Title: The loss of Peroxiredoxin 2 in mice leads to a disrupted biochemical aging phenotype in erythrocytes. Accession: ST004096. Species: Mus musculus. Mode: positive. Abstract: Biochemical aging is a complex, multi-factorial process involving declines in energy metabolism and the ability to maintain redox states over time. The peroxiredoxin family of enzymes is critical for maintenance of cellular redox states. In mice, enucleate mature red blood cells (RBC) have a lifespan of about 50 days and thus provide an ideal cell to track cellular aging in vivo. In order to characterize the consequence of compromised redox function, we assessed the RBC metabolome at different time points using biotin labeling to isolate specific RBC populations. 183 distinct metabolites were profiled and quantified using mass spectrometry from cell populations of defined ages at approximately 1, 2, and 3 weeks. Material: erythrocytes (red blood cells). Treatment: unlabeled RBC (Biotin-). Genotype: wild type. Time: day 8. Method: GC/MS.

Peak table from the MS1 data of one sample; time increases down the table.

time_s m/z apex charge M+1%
609 141.2 7.6e4 - -
609 96.1 6.7e4 - -
609 70.1 6.5e4 - -
609 99.9 6.1e4 - -
610 158.1 8.2e4 - -
610 127.0 6.5e4 - -
610 205.6 6.4e4 - -
611 281.0 1.3e5 - -
611 217.2 7.1e4 - -
613 206.3 1.0e5 - -
613 209.1 8.6e4 - -
614 206.5 9.7e4 - -
614 95.9 6.2e4 - -
615 206.2 8.1e4 - -
616 281.1 8.7e4 - -
617 148.2 6.5e4 - -
618 221.2 7.2e4 - -
619 206.5 1.7e5 - -
619 74.8 1.6e5 - -
620 129.1 1.3e5 1 13
620 74.1 1.1e5 - -
620 209.2 8.0e4 - -
620 149.2 6.8e4 - -
620 217.2 6.0e4 - -
620 75.1 2.6e5 - -
620 117.1 1.7e5 - -
620 285.3 1.3e5 - -
620 72.1 1.0e5 - -
620 131.2 7.0e4 - -
620 145.3 6.5e4 - -
620 96.1 5.9e4 - -
620 133.1 8.1e4 - -
620 76.3 7.8e4 - -
620 148.4 5.9e4 - -
621 206.0 8.4e4 - -
621 77.1 8.2e4 - -
621 146.5 8.6e4 - -
621 221.3 7.1e4 - -
622 206.6 1.6e5 - -
622 148.1 7.0e4 - -
623 59.1 6.1e4 - -
623 217.1 6.7e4 - -
624 76.9 6.3e4 - -
624 156.2 8.1e4 - -
624 405.1 1.3e5 1 28
624 327.1 1.3e5 1 32
624 329.1 6.8e4 - -
625 146.5 7.6e4 - -
626 76.9 5.9e4 - -
627 149.1 1.0e5 - -
627 77.2 7.3e4 - -
627 264.1 1.2e5 - -
627 96.1 1.1e5 - -
627 192.3 6.9e4 - -
627 86.1 8.5e4 - -
628 206.3 8.9e4 - -
628 209.2 7.9e4 - -
630 191.0 9.0e4 - -
630 519.3 1.1e5 1 43
630 71.4 5.9e4 - -
630 72.4 2.5e5 - -
630 188.2 2.0e5 - -
630 428.2 1.8e5 1 29
630 189.1 1.7e5 - -
630 174.3 1.6e5 1 21
630 148.0 9.3e4 - -
630 145.3 7.4e4 - -
630 100.1 6.7e4 - -
630 519.0 6.2e4 - -
631 217.2 1.4e5 - -
631 131.1 7.5e4 - -
631 204.1 6.9e4 - -
631 218.3 6.2e4 - -
631 133.0 8.1e4 - -
631 190.2 6.4e4 - -
632 146.5 9.7e4 - -
632 96.1 7.2e4 - -
633 156.1 5.9e4 - -
634 72.3 6.6e4 - -
634 205.8 8.5e4 - -
635 206.6 1.9e5 - -
636 132.7 1.9e5 - -
636 77.1 1.4e5 - -
636 119.1 9.4e4 - -
636 105.0 2.8e5 - -
636 55.1 2.7e5 - -
636 78.1 1.8e5 - -
636 89.9 1.8e5 - -
636 104.1 1.7e5 - -
636 65.1 1.6e5 - -
636 56.2 1.3e5 - -
636 146.5 9.0e4 - -
636 134.1 8.9e4 - -
636 79.2 8.3e4 - -
636 85.1 7.3e4 - -
636 70.1 7.1e4 - -
636 120.2 6.2e4 - -
636 71.2 1.3e5 - -
636 89.2 1.1e5 - -
636 69.1 9.1e4 - -
636 209.1 8.4e4 - -
636 96.2 6.6e4 - -
636 245.5 6.5e4 - -
636 58.1 6.4e4 - -
637 191.0 6.6e4 - -
638 203.8 8.9e4 - -
638 209.1 7.0e4 - -
639 206.6 1.6e5 - -
639 205.5 6.2e4 - -
639 72.1 6.1e4 - -
642 281.2 1.5e5 - -
643 254.2 1.4e5 - -
643 282.0 7.3e4 - -
644 434.3 1.4e5 - -
644 199.4 1.3e5 - -
644 113.8 1.3e5 - -
644 204.1 1.1e5 - -
644 321.1 9.7e4 - -
644 145.2 9.5e4 - -
644 151.1 7.8e4 - -
644 152.9 7.6e4 - -
644 96.2 7.1e4 - -
644 168.1 6.7e4 - -
644 258.4 6.6e4 - -
644 212.3 6.5e4 - -
644 169.0 6.4e4 - -
644 189.2 6.0e4 - -
644 134.1 6.0e4 - -
644 142.2 2.9e5 - -
644 202.3 2.8e5 - -
644 229.3 2.7e5 - -
644 127.1 2.7e5 - -
644 102.1 2.7e5 - -
644 133.1 2.6e5 - -
644 132.1 2.5e5 - -
644 315.4 2.4e5 - -
644 140.1 2.3e5 - -
644 201.2 2.3e5 - -
644 219.2 2.2e5 - -
644 112.0 2.1e5 - -
644 117.1 1.9e5 - -
644 191.2 1.9e5 1 20
644 217.1 1.9e5 - -
644 213.1 1.7e5 - -
644 160.2 1.7e5 - -
644 329.3 1.7e5 1 33
644 84.0 1.5e5 - -
644 227.2 1.5e5 - -
644 99.3 1.4e5 - -
644 71.0 1.4e5 - -
644 101.1 1.3e5 - -
644 85.1 1.3e5 - -
644 215.1 1.3e5 - -
644 82.1 1.2e5 - -
644 220.2 1.2e5 - -
644 171.2 1.2e5 - -
644 87.1 1.1e5 - -
644 70.0 1.1e5 - -
644 55.2 1.1e5 - -
644 126.2 1.1e5 - -
644 113.1 1.1e5 - -
644 144.3 1.0e5 - -
644 58.1 9.7e4 - -
644 77.1 9.6e4 - -
644 153.3 9.5e4 - -
644 240.3 9.3e4 - -
644 69.1 9.1e4 - -
644 226.2 8.5e4 - -
644 187.2 7.9e4 - -
644 97.4 7.8e4 - -
644 57.1 7.6e4 - -
644 203.1 7.5e4 - -
644 435.2 7.2e4 - -
644 188.3 7.1e4 - -
644 83.1 7.1e4 - -
644 391.2 7.1e4 - -
644 198.3 7.0e4 - -
644 141.2 6.8e4 - -
644 124.2 6.8e4 - -
644 257.2 6.7e4 - -
644 95.8 6.6e4 - -
644 111.1 6.4e4 - -
644 81.2 6.4e4 - -
644 67.2 6.4e4 - -
644 256.2 6.3e4 - -
644 95.1 6.0e4 - -
644 304.3 6.0e4 - -
644 218.3 2.4e5 - -
644 216.3 1.9e5 - -
644 116.1 1.7e5 - -
644 170.2 1.1e5 - -
644 76.2 9.1e4 - -
644 272.2 8.3e4 - -
644 143.1 7.9e4 - -
644 97.8 7.3e4 - -
644 419.4 7.2e4 - -
644 103.0 7.1e4 - -
645 206.1 8.9e4 - -
646 281.1 1.3e5 - -
646 221.2 5.8e4 - -
